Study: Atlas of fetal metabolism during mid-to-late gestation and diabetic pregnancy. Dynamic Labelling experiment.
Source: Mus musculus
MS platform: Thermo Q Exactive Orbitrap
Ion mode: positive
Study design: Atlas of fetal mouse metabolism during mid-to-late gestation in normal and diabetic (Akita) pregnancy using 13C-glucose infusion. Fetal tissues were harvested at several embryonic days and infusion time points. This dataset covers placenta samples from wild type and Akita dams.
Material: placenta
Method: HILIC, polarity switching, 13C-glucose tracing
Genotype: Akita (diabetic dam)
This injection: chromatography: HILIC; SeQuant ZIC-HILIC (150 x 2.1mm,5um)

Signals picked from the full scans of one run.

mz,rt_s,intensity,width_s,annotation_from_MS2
309.1645,562,2.2e5,17,
689.2086,569,1.6e5,21,
684.2532,569,1.2e5,24,
234.0764,573,9.3e5,82,
250.0502,573,3.4e5,24,C7H17KNO4S+
709.9322,573,2.6e5,21,
710.0755,573,2.4e5,21,
128.9534,573,1.9e5,52,
709.7890,573,1.9e5,21,
710.2184,573,1.6e5,21,
261.0362,573,1.4e5,17,
828.0866,573,1.2e5,24,
621.4419,573,1.2e5,21,
710.3618,573,1.1e5,24,
621.3168,573,1.0e5,17,
993.5041,573,9.9e4,17,
88.0760,583,1.1e5,185,C4H10NO+
212.0946,590,1.1e7,20,C7H18NO4S+
613.1578,590,5.8e6,13,
307.0825,590,2.1e6,13,
171.1125,590,7.0e5,27,C8H15N2O2+
635.1394,590,6.9e5,13,
184.0730,590,3.2e5,20,C5H15NO4P [M]+
308.0901,590,2.5e5,20,
188.1753,590,1.7e5,253,
308.0809,590,1.5e5,13,
205.1544,590,1.4e5,17,
79.0217,590,1.1e5,171,
444.0303,590,1.0e5,17,
242.6414,593,6.6e5,17,
164.9202,596,1.5e5,23,
142.9383,596,1.3e5,23,
175.1436,603,5.1e5,17,C8H19N2O2+
444.0300,620,4.3e5,14,
171.1124,620,3.6e5,34,C8H15N2O2+
606.0823,620,3.3e5,14,
628.0641,620,1.1e5,14,
484.9739,624,1.5e5,14,
215.0156,637,5.9e5,14,
236.9974,637,1.7e5,14,
109.0762,644,9.2e4,27,
126.1024,647,1.6e5,23,C6H12N3+
322.9915,647,1.4e5,17,C6H13O11P2+
203.1498,664,1.1e6,21,C8H19N4O2+
162.1121,668,3.2e5,65,C7H16NO3+
133.0969,678,2.9e5,10,
116.0706,682,5.1e5,27,C5H10NO2+
191.1385,682,2.9e5,20,
115.0866,682,1.3e5,27,
523.9959,682,9.2e4,17,
162.1120,692,3.9e5,38,C7H16NO3+
298.1862,692,1.5e5,21,
128.9533,699,3.1e5,177,
131.1177,702,1.2e5,24,
189.1593,706,1.9e6,17,C9H21N2O2+
114.0913,706,2.5e5,37,
171.1124,726,2.6e5,14,C8H15N2O2+
144.1016,726,9.4e4,14,
161.1280,729,4.0e5,10,N-Methyllysine; C7H16N2O2 [M+H]+
325.1592,733,9.4e4,24,
189.1341,736,1.5e5,21,C7H17N4O2+
161.1280,740,1.3e6,17,N-Methyllysine; C7H16N2O2 [M+H]+
113.1154,740,1.2e5,40,
322.0756,757,2.0e5,14,C11H16NO10+
344.0574,757,1.7e5,14,
79.0216,757,1.3e5,58,
112.0871,767,1.4e5,20,
114.0913,773,1.8e5,47,
147.1124,780,7.6e6,19,
130.0860,780,4.9e6,19,C6H12NO2+
169.0943,780,7.3e5,19,
84.0811,780,5.9e5,19,C5H10N+
191.0761,780,5.6e5,19,
148.1157,780,5.1e5,19,
358.1992,780,3.2e5,19,
129.1021,780,2.3e5,19,
359.1627,780,1.5e5,16,
250.0500,780,1.3e5,53,C7H17KNO4S+
231.0684,780,9.0e4,26,
162.1120,783,4.4e5,76,C7H16NO3+
79.0216,783,1.3e5,33,
113.1154,796,1.1e5,39,
104.1071,803,8.8e5,10,C5H14NO+
143.0392,809,9.4e4,140,
175.1184,813,1.7e7,16,
158.0920,813,2.5e5,16,C6H12N3O2+
116.0705,813,1.9e5,29,
130.0972,813,1.3e5,16,
176.1159,816,2.5e5,29,
197.1003,816,1.4e5,20,
175.1105,816,9.9e4,26,
88.0760,822,1.2e5,307,C4H10NO+
104.1071,826,1.4e7,16,
105.1103,826,7.4e5,16,
113.1154,829,1.0e5,33,
112.0870,829,9.9e4,60,
147.1124,835,9.3e4,44,
246.1804,862,6.9e5,24,C11H24N3O3+
114.0913,869,1.8e5,291,
189.1341,872,2.2e6,23,Homoarginine; C7H16N4O2 [M+H]+
251.1592,872,3.2e5,27,C10H23N2O5+
162.1120,916,3.4e5,33,C7H16NO3+
104.0708,933,1.1e5,160,C4H10NO2+
120.0235,959,1.1e5,83,
160.0753,963,2.6e5,66,
104.0707,963,1.1e5,39,
120.0235,979,1.1e5,20,
143.0392,1074,2.8e5,181,
114.0913,1084,1.7e5,147,
137.0706,1087,8.7e5,33,
143.0392,1087,2.9e5,23,
104.0707,1087,1.4e5,150,C4H10NO2+
171.1124,1110,3.3e5,394,C8H15N2O2+
143.0392,1130,3.2e5,46,
171.1124,1140,3.3e5,20,C8H15N2O2+
143.0393,1156,3.1e5,26,
104.0707,1188,1.2e5,13,C4H10NO2+
143.0392,1218,3.3e5,75,
162.1120,1221,1.5e5,16,C7H16NO3+
102.0132,1234,9.8e4,232,
120.0235,1247,2.1e5,320,
143.0393,1267,3.1e5,26,
119.0395,1270,1.2e5,278,
171.1124,1283,4.1e5,213,C8H15N2O2+
143.0392,1283,3.1e5,23,
102.0132,1283,1.0e5,58,
233.9669,1283,9.2e4,301,
104.0707,1286,1.3e5,20,
214.0902,1313,3.2e5,364,
143.0393,1313,3.0e5,62,
194.0841,1316,3.2e5,371,C7H16NO3S+
120.0235,1316,2.0e5,56,
239.1382,1316,1.7e5,523,C12H19N2O3+
250.0501,1316,1.6e5,462,C7H17KNO4S+
102.0132,1316,9.2e4,59,
79.0216,1352,1.6e5,642,
140.9711,1365,1.2e5,57,
446.8447,1372,2.7e5,24,
552.8087,1372,1.5e5,20,
486.8369,1372,1.3e5,24,
128.9533,1375,1.5e7,38,
234.9170,1375,1.9e6,27,
274.9093,1375,1.4e6,21,
168.9456,1375,9.8e5,31,
234.0763,1375,7.3e5,266,
340.8808,1375,5.8e5,21,
380.8731,1375,2.9e5,20,
212.0323,1375,1.4e5,30,
318.8989,1375,1.2e5,21,
276.1948,1382,1.2e6,13,C17H26NO2+
316.1870,1382,3.7e5,13,
290.2678,1382,2.3e5,13,
230.2471,1382,2.3e5,13,
405.1979,1382,1.9e5,17,
250.1768,1382,1.1e5,17,
275.2571,1382,1.0e5,10,
365.2056,1382,1.0e5,17,
149.0230,1385,7.5e5,17,
228.1951,1385,2.9e5,13,C13H26NO2+
172.1327,1385,2.7e5,17,
258.2782,1385,2.2e5,13,
313.1421,1385,2.2e5,13,
205.0854,1385,2.0e5,13,
114.0913,1385,2.0e5,202,
109.1013,1385,1.8e5,17,
91.0545,1385,1.4e5,13,
155.1062,1385,1.3e5,17,
144.9817,1385,1.1e5,20,
237.1953,1385,1.1e5,17,
279.0923,1389,9.2e5,14,
338.3403,1389,8.0e5,14,
88.0760,1389,1.5e5,279,
256.2625,1389,1.3e5,14,
202.1795,1396,1.7e5,38,
663.4511,1399,1.4e5,24,
114.0913,1424,1.7e5,31,
88.0760,1444,1.1e5,13,
79.0218,1448,9.1e4,31,
88.0760,1454,1.1e5,82,
114.0913,1458,1.7e5,14,
171.1123,1458,1.5e5,14,
95.0857,1557,9.1e4,51,C7H11+
88.0760,1584,9.6e4,64,
95.0858,1604,9.7e4,67,C7H11+
88.0760,1625,9.3e4,77,
